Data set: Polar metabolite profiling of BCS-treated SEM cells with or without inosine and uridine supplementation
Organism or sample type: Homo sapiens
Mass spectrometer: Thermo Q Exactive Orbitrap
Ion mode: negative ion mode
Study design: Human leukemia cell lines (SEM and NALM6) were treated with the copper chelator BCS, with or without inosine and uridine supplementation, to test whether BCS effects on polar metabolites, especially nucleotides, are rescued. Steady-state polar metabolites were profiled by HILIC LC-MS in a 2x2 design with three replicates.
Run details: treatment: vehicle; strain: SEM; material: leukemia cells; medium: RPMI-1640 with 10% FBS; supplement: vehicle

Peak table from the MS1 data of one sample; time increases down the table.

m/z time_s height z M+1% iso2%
178.935 954 1.9e4 - - -
156.003 954 1.7e4 - - -
135.031 955 1.0e6 - - -
189.041 955 2.4e4 - - -
365.974 955 2.2e4 - - -
487.200 955 2.2e4 - - -
138.021 956 3.9e5 - - -
99.009 956 3.7e5 - - -
112.989 956 1.7e5 - - -
398.967 956 2.6e4 - - -
150.003 956 2.1e4 - - -
124.989 956 1.9e4 - - -
269.212 956 1.6e4 - - -
154.089 956 1.5e4 - - -
381.988 957 3.2e5 1 14 5
131.073 957 1.7e4 - - -
238.870 957 1.6e4 - - -
128.037 959 5.6e5 - - -
485.133 959 2.7e4 - - -
212.974 959 1.8e4 - - -
450.948 959 1.8e4 - - -
239.060 959 1.7e4 - - -
103.040 959 1.6e4 - - -
134.962 960 3.5e4 - - -
199.955 960 1.7e4 - - -
299.913 960 1.6e4 - - -
174.948 960 1.5e4 - - -
253.002 962 3.1e4 - - -
327.180 962 1.8e4 - - -
238.901 962 1.5e4 - - -
145.015 964 3.8e5 - - -
175.018 964 4.4e4 - - -
492.863 964 3.2e4 - - -
174.909 964 1.8e4 - - -
145.985 964 1.7e4 - - -
214.072 964 1.7e4 - - -
128.037 965 5.3e5 - - -
74.994 965 5.6e4 - - -
199.026 965 2.5e4 - - -
501.216 965 2.4e4 - - -
